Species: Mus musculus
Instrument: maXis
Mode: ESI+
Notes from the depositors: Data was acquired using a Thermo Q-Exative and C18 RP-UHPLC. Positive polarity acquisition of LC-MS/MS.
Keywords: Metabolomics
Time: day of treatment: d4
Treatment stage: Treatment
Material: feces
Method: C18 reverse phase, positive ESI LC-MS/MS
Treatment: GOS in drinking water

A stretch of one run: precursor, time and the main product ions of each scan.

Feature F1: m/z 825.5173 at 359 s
- Minor [up to 10%]: 107.089,187.106,437.185,445.547,481.051,532.733,569.019,604.441,616.742,670.312,753.490,754.507,783.352
- Major [over 30%]: 825.517

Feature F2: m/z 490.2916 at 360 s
- Minor [up to 10%]: 93.069,109.031,170.090,409.309
- Moderate [10 to 30%]: 116.066,135.118,149.095,159.110,161.134,320.884,449.297
- Major [over 30%]: 454.285,454.783,490.296

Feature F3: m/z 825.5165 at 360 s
- Minor [up to 10%]: 129.099,202.136,227.173,293.211,357.204,387.200,437.280,451.673,457.075,464.125,511.197,601.595,753.563
- Major [over 30%]: 825.517

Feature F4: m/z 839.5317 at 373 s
- Minor [up to 10%]: 136.057,158.965,311.156,338.228,427.152,437.394,494.755,576.145,664.785,767.514,768.510,769.528,825.154
- Major [over 30%]: 839.533

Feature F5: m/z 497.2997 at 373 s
- Minor [up to 10%]: 139.074,151.116,173.092,180.072,211.152,337.285,431.247,449.251,462.789
- Moderate [10 to 30%]: 357.281,461.790,462.296
- Major [over 30%]: 461.290,497.302

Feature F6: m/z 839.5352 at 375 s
- Minor [up to 10%]: 84.076,125.094,267.139,358.278,374.286,449.259,544.818,561.340,569.959,767.504,768.519,790.446,829.168
- Major [over 30%]: 839.534

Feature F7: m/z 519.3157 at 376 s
- Moderate [10 to 30%]: 121.102,174.138,201.103,235.136,235.797,359.245,449.258,467.270,483.299,484.312,501.316
- Major [over 30%]: 431.251,483.809,519.315

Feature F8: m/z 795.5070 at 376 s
- Minor [up to 10%]: 287.178,343.660,409.253,439.508,442.209,442.698,462.532,574.214,591.327,621.956,723.484,737.500,793.489
- Major [over 30%]: 795.507

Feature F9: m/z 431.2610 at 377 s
- Moderate [10 to 30%]: 88.080,109.096,111.115,119.084,130.069,147.117,159.121,215.175,287.204,358.275,412.327,414.234
- Major [over 30%]: 357.276,431.256

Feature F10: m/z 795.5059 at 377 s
- Minor [up to 10%]: 86.097,109.065,140.112,185.132,403.694,513.564,579.313,589.984,620.955,634.668,723.484,724.509,737.513
- Major [over 30%]: 795.506

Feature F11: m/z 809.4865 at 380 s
- Minor [up to 10%]: 158.965,195.121,324.144,337.248,395.208,415.279,571.459,606.290,625.719,701.358,737.470,738.461,807.451
- Major [over 30%]: 809.485

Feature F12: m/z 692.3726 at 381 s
- Minor [up to 10%]: 218.119,336.178,392.186,419.838,476.839,512.906,549.314,557.310,560.501,579.299,606.395,619.396,621.417
- Major [over 30%]: 692.372

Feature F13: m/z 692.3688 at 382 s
- Minor [up to 10%]: 191.770,495.954,596.972,621.404,648.272
- Moderate [10 to 30%]: 240.108,337.179,381.186,416.861,418.883,538.798,689.835,690.460
- Major [over 30%]: 692.374

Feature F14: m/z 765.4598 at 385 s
- Minor [up to 10%]: 151.109,407.217,486.315,507.532,535.600,548.778,584.805,613.291,673.403
- Moderate [10 to 30%]: 425.222,472.815,693.436,695.444
- Major [over 30%]: 765.461

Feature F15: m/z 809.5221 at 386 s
- Minor [up to 10%]: 110.072,277.160,505.201,523.746,531.440,532.238,532.481,582.494,657.419,680.453,737.506,740.547,807.577
- Major [over 30%]: 809.523

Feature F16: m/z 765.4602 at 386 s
- Moderate [10 to 30%]: 90.979,182.084,238.159,339.212,448.068,530.341,540.751,587.726,602.210,667.977,693.435,694.443,719.533
- Major [over 30%]: 765.459

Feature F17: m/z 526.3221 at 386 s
- Minor [up to 10%]: 83.047,97.101,126.107,131.070,153.915,259.144,312.936,358.879,394.292,443.284
- Moderate [10 to 30%]: 201.097,490.812
- Major [over 30%]: 490.310,526.321

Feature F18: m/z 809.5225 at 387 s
- Minor [up to 10%]: 86.095,309.083,343.170,429.278,457.331,529.110,534.726,537.161,586.753,737.501,738.506,796.607,807.454
- Major [over 30%]: 809.524

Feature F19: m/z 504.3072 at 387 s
- Minor [up to 10%]: 139.113,230.117,259.138,360.361,449.293,468.348,468.386,469.808,502.316
- Moderate [10 to 30%]: 201.093,468.802,469.296
- Major [over 30%]: 468.297,504.309

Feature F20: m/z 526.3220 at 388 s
- Minor [up to 10%]: 117.073,131.070,189.084,226.781,230.119,324.216,482.473,487.372,491.809,492.331
- Moderate [10 to 30%]: 490.810,491.315
- Major [over 30%]: 490.307,526.321

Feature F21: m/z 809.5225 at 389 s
- Minor [up to 10%]: 130.056,131.067,186.173,197.134,489.318,525.745,664.031,725.341,737.501,738.502,739.506,763.407,807.488
- Major [over 30%]: 809.523

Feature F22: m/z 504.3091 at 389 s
- Minor [up to 10%]: 84.962,91.056,146.059,180.064,202.102,205.098,289.189,320.192,457.713
- Moderate [10 to 30%]: 201.097,468.798,469.309
- Major [over 30%]: 468.297,504.309

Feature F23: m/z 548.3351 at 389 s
- Minor [up to 10%]: 95.085,187.114,306.177,373.171,400.127,485.294,529.435
- Moderate [10 to 30%]: 131.073,512.825,513.327,513.825,514.339
- Major [over 30%]: 512.323,548.334

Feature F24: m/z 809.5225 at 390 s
- Minor [up to 10%]: 385.223,737.503,738.505,739.508
- Major [over 30%]: 809.523

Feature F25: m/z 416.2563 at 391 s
- Moderate [10 to 30%]: 156.043,167.078,173.062,203.119,235.015,263.879,285.086,289.128,327.884,338.893,380.249,380.742,381.248
- Major [over 30%]: 416.254

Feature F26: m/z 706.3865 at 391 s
- Minor [up to 10%]: 91.054,123.083,135.121,259.139,323.160,371.061,396.386,486.301,575.723,582.921,593.309,643.993,703.492
- Major [over 30%]: 706.387

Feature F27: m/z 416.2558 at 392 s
- Moderate [10 to 30%]: 117.051,149.130,153.067,173.073,185.046,287.720,321.889,368.877,372.242,380.246
- Major [over 30%]: 115.006,177.131,313.197,416.256

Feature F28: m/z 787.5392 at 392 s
- Minor [up to 10%]: 103.089,104.075,115.075,132.072,193.057,194.078,305.196,459.160,522.118,527.418,545.792
- Moderate [10 to 30%]: 103.076,117.089
- Major [over 30%]: 131.070

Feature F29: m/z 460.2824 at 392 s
- Moderate [10 to 30%]: 152.080,228.139,279.209,280.053,317.163,337.227,365.856,379.882,381.834,393.856,424.272,424.775,426.219
- Major [over 30%]: 460.281

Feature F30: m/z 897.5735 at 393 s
- Minor [up to 10%]: 161.097,185.127,194.070,231.091,337.248,414.234,540.113,548.605,609.951,632.780,723.408,825.599,840.576
- Major [over 30%]: 897.573
